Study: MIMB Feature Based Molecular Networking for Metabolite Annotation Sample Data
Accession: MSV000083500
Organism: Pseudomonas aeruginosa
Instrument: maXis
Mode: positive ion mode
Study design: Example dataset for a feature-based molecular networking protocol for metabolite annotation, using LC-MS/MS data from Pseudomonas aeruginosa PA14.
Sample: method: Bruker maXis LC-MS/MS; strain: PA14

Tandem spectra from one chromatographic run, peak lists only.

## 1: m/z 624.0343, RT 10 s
(331.9504, 24) (393.9710, 31) (413.9784, 16) (455.9902, 23) (475.9934, 33) (477.9919, 33) (540.0062, 137) (541.0031, 22) (558.0187, 46) (622.0289, 1000)

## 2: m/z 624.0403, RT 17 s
(227.9267, 29) (393.9709, 38) (395.9716, 17) (455.9880, 46) (475.9989, 17) (477.9943, 20) (540.0089, 113) (558.0256, 38) (622.0300, 1000) (624.0338, 43)

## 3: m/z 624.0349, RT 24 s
(393.9704, 28) (413.9768, 20) (415.9767, 31) (475.9991, 21) (477.9889, 44) (540.0092, 104) (541.0153, 27) (558.0187, 59) (622.0291, 1000) (624.0320, 45)

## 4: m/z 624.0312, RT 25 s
(289.9430, 19) (393.9725, 33) (413.9756, 21) (455.9911, 23) (475.9925, 47) (477.9919, 38) (540.0067, 112) (558.0162, 51) (622.0287, 1000) (624.0341, 32)

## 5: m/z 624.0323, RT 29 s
(393.9704, 37) (413.9759, 50) (415.9732, 31) (455.9872, 45) (475.9939, 55) (477.9922, 40) (540.0046, 101) (558.0156, 48) (622.0294, 1000) (624.0391, 44)

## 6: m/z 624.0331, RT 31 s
(289.9413, 24) (393.9716, 27) (413.9759, 54) (457.9813, 23) (475.9936, 34) (477.9922, 41) (540.0058, 155) (558.0166, 37) (622.0296, 1000) (624.0350, 40)

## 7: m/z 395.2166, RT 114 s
(70.0663, 200) (110.0712, 535) (155.0938, 383) (199.1064, 201) (217.1182, 598) (229.1549, 166) (249.0983, 146) (266.1243, 1000) (314.1711, 319) (363.1787, 212)

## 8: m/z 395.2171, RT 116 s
(70.0663, 234) (110.0714, 642) (120.0818, 164) (155.0933, 222) (217.1180, 717) (229.1550, 276) (245.1138, 199) (249.0982, 258) (266.1249, 1000) (314.1717, 414)

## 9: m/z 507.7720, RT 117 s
(213.1226, 92) (217.1184, 575) (266.1230, 139) (314.1704, 1000) (315.1726, 174) (351.1940, 112) (399.7199, 154) (474.2105, 212) (476.2617, 166) (498.7646, 93)

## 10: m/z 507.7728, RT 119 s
(70.0665, 82) (217.1180, 357) (266.1255, 82) (314.1708, 1000) (315.1754, 151) (351.1917, 121) (399.7178, 80) (474.2128, 123) (476.2604, 128) (491.2371, 80)

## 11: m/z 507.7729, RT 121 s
(217.1180, 434) (266.1248, 111) (314.1709, 1000) (315.1738, 149) (351.1912, 82) (363.1777, 77) (399.7180, 73) (474.2120, 123) (476.2618, 101) (498.7686, 77)

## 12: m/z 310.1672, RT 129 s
(70.0672, 155) (84.0817, 128) (104.0541, 308) (129.1024, 201) (130.0856, 137) (147.1136, 640) (217.1321, 375) (244.1646, 1000) (245.1288, 237) (245.1709, 177)

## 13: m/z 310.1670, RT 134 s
(70.0665, 469) (104.0533, 255) (120.0818, 190) (129.1016, 193) (130.0861, 295) (147.1130, 514) (217.1327, 326) (226.1539, 138) (244.1660, 1000) (245.1701, 199)

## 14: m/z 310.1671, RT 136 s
(70.0663, 227) (104.0531, 253) (120.0806, 145) (129.1022, 231) (130.0862, 229) (147.1132, 325) (217.1329, 316) (226.1551, 143) (244.1651, 1000) (245.1285, 134)

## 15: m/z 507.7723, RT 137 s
(217.1176, 437) (314.1704, 1000) (315.1743, 153) (328.1870, 113) (328.6824, 149) (342.1852, 99) (351.1914, 93) (474.2112, 172) (476.2638, 161) (491.2387, 109)

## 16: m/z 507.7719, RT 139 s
(217.1179, 571) (266.1244, 158) (314.1712, 1000) (315.1734, 221) (337.1920, 100) (363.1766, 100) (399.7171, 102) (474.2083, 144) (476.2620, 100) (491.2366, 95)

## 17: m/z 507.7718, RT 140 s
(213.1238, 186) (217.1182, 364) (245.0940, 182) (266.1226, 253) (314.1712, 1000) (315.1760, 243) (351.1902, 243) (392.1649, 171) (474.2115, 218) (476.2634, 204)

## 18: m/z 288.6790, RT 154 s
(70.0667, 90) (86.0981, 112) (110.0713, 1000) (116.0712, 368) (138.0659, 81) (178.1337, 394) (223.1553, 607) (224.1549, 96) (245.1273, 57) (251.1495, 271)

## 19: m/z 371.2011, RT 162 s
(70.0666, 231) (120.0813, 395) (155.0817, 387) (183.1492, 148) (213.0875, 255) (217.1343, 180) (229.1539, 1000) (230.1135, 443) (245.1272, 171) (337.2234, 240)

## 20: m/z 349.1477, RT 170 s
(72.0814, 375) (161.0656, 245) (212.0907, 287) (221.0939, 438) (235.0899, 268) (241.0905, 239) (256.0964, 176) (277.1092, 245) (340.1405, 432) (349.1482, 1000)

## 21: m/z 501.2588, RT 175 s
(70.0677, 78) (116.0708, 62) (120.0793, 59) (212.1041, 58) (213.0850, 108) (229.1528, 104) (230.1128, 1000) (231.1154, 106) (337.2267, 127) (365.2191, 78)

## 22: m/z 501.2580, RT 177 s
(70.0664, 63) (133.0607, 76) (183.1503, 86) (213.0850, 196) (230.1129, 1000) (231.1198, 82) (261.1240, 71) (337.2256, 97) (365.2203, 80) (366.2203, 70)

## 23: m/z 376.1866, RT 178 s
(70.0665, 822) (120.0815, 1000) (136.0750, 530) (169.1325, 658) (197.1285, 625) (229.1549, 429) (233.1277, 498) (261.1240, 611) (326.1718, 485) (360.1892, 377)

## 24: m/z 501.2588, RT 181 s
(70.0667, 83) (133.0612, 61) (155.0844, 48) (213.0876, 109) (230.1132, 1000) (231.1158, 110) (233.1304, 50) (252.1358, 54) (337.2230, 133) (365.2193, 82)

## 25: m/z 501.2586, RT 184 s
(70.0660, 48) (133.0603, 46) (183.1495, 45) (213.0865, 103) (230.1127, 1000) (231.1160, 99) (261.1234, 50) (337.2233, 117) (365.2189, 71) (408.1928, 40)

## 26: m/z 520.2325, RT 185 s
(391.6829, 101) (430.1881, 93) (463.2139, 150) (475.7274, 395) (476.2287, 324) (476.7285, 118) (511.7202, 712) (512.2218, 387) (512.7235, 164) (520.2320, 1000)

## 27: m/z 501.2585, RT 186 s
(70.0666, 78) (133.0610, 60) (155.0816, 44) (183.1487, 53) (213.0871, 124) (230.1130, 1000) (231.1168, 114) (261.1227, 48) (337.2235, 114) (365.2188, 94)

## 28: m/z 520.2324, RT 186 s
(391.6852, 123) (462.7205, 97) (463.2175, 125) (475.7267, 423) (476.2295, 176) (476.7303, 112) (511.7178, 604) (512.2222, 466) (512.7228, 118) (520.2338, 1000)

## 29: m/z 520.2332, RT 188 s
(391.6796, 125) (392.1845, 120) (463.2119, 197) (475.7260, 431) (476.2314, 364) (476.7266, 185) (511.7175, 811) (512.2204, 423) (512.7227, 134) (520.2340, 1000)

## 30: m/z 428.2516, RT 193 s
(70.0676, 213) (169.1357, 184) (197.1270, 258) (263.1407, 1000) (296.1931, 208) (298.1784, 515) (299.1806, 296) (360.1929, 618) (361.2001, 207) (397.2412, 415)

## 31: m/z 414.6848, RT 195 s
(86.0969, 366) (136.0786, 336) (229.1521, 173) (289.0113, 414) (333.1540, 521) (333.9882, 254) (358.1428, 643) (359.1521, 253) (391.6876, 240) (414.6849, 1000)

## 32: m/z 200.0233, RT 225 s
(72.9370, 115) (81.9598, 100) (84.9641, 144) (98.9765, 1000) (100.9902, 107) (101.9505, 105) (116.0039, 101) (145.0039, 110) (169.0745, 279) (179.0606, 157)

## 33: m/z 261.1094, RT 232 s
(98.9764, 1000) (102.9697, 58) (103.0079, 58) (112.9888, 51) (138.9813, 58) (151.0054, 54) (159.0012, 115) (181.9914, 104) (200.9237, 74) (207.0323, 61)

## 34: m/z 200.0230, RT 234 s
(72.9393, 103) (98.9765, 1000) (101.9514, 93) (122.9502, 129) (138.9534, 89) (140.9590, 115) (159.0117, 88) (169.0759, 376) (170.0860, 122) (197.0690, 101)

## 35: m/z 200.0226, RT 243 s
(74.9344, 105) (84.9643, 70) (95.0882, 77) (98.9755, 1000) (101.9514, 94) (116.9830, 89) (122.9506, 126) (142.9554, 100) (168.0685, 158) (169.0778, 119)

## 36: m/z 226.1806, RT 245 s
(101.9509, 132) (130.0658, 100) (159.0679, 406) (168.0810, 128) (172.0751, 136) (179.0591, 197) (184.0755, 1000) (185.0834, 167) (186.0932, 115) (198.0912, 138)

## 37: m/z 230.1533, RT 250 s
(97.9926, 75) (151.0778, 82) (159.0686, 1000) (160.0706, 190) (168.0826, 123) (172.0758, 155) (184.0745, 525) (185.0831, 90) (186.0888, 108) (230.1532, 293)

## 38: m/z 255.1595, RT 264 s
(97.9914, 202) (98.9749, 1000) (109.1039, 195) (137.0956, 106) (150.9801, 117) (159.0659, 107) (159.1131, 122) (186.0551, 102) (191.1412, 119) (198.9309, 115)

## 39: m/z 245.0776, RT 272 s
(84.9631, 69) (98.9760, 282) (159.0676, 1000) (160.0726, 65) (172.0749, 168) (184.0766, 110) (186.0927, 119) (198.0898, 108) (200.1040, 73) (242.1531, 91)

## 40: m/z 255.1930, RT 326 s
(97.9913, 116) (98.9753, 348) (116.9852, 112) (146.0609, 344) (147.0702, 195) (159.0685, 171) (175.0626, 1000) (186.0519, 124) (188.0718, 151) (189.0769, 100)

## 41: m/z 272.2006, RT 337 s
(159.0682, 922) (160.0721, 109) (168.0806, 101) (172.0754, 462) (173.0810, 84) (184.0754, 812) (185.0821, 301) (186.0896, 111) (270.1852, 353) (272.2006, 1000)

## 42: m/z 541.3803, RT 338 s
(270.1853, 1000) (271.1872, 303) (272.2006, 820) (273.2039, 109) (273.2380, 22) (274.2053, 20) (294.1790, 26) (310.1818, 22) (335.1458, 21) (367.1291, 24)

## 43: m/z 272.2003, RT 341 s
(159.0679, 877) (160.0725, 168) (168.0811, 84) (172.0757, 496) (173.0811, 111) (184.0751, 750) (185.0823, 312) (186.0900, 110) (270.1852, 287) (272.2003, 1000)

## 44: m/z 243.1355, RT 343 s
(97.9905, 188) (98.9760, 1000) (100.9729, 61) (101.9494, 108) (116.9946, 83) (140.0042, 55) (140.9512, 60) (146.9194, 84) (159.0670, 137) (187.9594, 57)

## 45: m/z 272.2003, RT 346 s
(159.0679, 847) (160.0736, 83) (168.0800, 90) (172.0752, 379) (173.0800, 94) (184.0756, 504) (185.0824, 234) (186.0901, 101) (270.1843, 198) (272.2002, 1000)

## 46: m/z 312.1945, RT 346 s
(144.0438, 141) (158.0586, 199) (159.0665, 331) (183.0708, 178) (184.0744, 1000) (185.0811, 227) (196.0766, 173) (210.0897, 124) (224.1084, 118) (312.1948, 173)

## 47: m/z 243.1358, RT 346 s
(65.0426, 93) (68.9649, 98) (81.0728, 70) (98.9761, 1000) (107.0870, 70) (129.0627, 100) (159.0688, 205) (159.1229, 99) (181.9852, 79) (215.0183, 79)

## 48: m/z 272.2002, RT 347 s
(159.0676, 998) (160.0728, 118) (168.0814, 74) (172.0753, 365) (173.0814, 97) (184.0759, 664) (185.0826, 213) (186.0901, 101) (270.1856, 292) (272.2007, 1000)

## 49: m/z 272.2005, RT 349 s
(159.0680, 723) (160.0714, 138) (168.0809, 35) (172.0753, 478) (173.0803, 94) (184.0758, 472) (185.0824, 185) (186.0915, 91) (270.1852, 294) (272.1999, 1000)

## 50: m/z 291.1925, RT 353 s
(159.0675, 1000) (172.0776, 246) (175.0624, 199) (183.0679, 202) (184.0758, 228) (196.0759, 247) (210.0974, 150) (212.1091, 149) (288.1921, 292) (289.2019, 141)

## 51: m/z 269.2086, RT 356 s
(98.9758, 74) (159.0673, 1000) (160.0726, 112) (168.0782, 127) (172.0750, 462) (173.0795, 95) (184.0760, 625) (185.0822, 349) (186.0903, 212) (198.0901, 94)

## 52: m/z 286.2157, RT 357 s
(159.0678, 857) (160.0675, 109) (168.0748, 83) (172.0752, 515) (175.0630, 117) (184.0748, 645) (185.0826, 330) (186.0892, 164) (284.2010, 434) (286.2172, 1000)

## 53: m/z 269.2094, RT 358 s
(97.9923, 127) (136.0589, 109) (159.0675, 1000) (160.0743, 183) (168.0791, 113) (172.0759, 427) (175.0614, 106) (184.0757, 893) (185.0793, 330) (186.0879, 112)

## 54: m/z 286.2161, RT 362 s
(159.0682, 727) (160.0731, 85) (168.0801, 116) (172.0754, 422) (173.0814, 90) (184.0747, 743) (185.0818, 403) (186.0903, 114) (284.2006, 602) (286.2155, 1000)

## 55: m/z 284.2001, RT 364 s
(159.0684, 669) (160.0743, 122) (168.0809, 136) (172.0751, 312) (175.0637, 140) (184.0752, 1000) (185.0819, 436) (186.0526, 133) (186.0895, 168) (284.2012, 714)

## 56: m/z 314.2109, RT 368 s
(146.0601, 173) (158.0596, 342) (159.0694, 351) (172.0767, 196) (183.0671, 314) (184.0764, 747) (185.0813, 209) (198.0914, 835) (199.0979, 155) (314.2128, 1000)

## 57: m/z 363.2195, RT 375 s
(73.0301, 254) (85.1013, 54) (85.1136, 47) (99.1195, 51) (105.0008, 1000) (105.0331, 104) (163.0767, 79) (177.0236, 53) (195.0302, 56) (203.0536, 43)

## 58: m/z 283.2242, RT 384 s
(149.0225, 1000) (150.0267, 213) (151.0296, 114) (160.9913, 113) (162.0546, 81) (174.0558, 76) (175.0626, 696) (186.0553, 239) (188.0693, 118) (209.1272, 80)

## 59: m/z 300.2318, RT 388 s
(159.0679, 583) (160.0733, 93) (168.0802, 61) (172.0755, 327) (173.0811, 71) (184.0755, 550) (185.0826, 302) (186.0895, 114) (298.2167, 548) (300.2320, 1000)

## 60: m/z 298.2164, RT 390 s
(159.0690, 668) (160.0744, 83) (168.0798, 118) (172.0748, 346) (173.0810, 91) (184.0755, 1000) (185.0826, 616) (186.0902, 172) (198.0902, 89) (298.2168, 891)
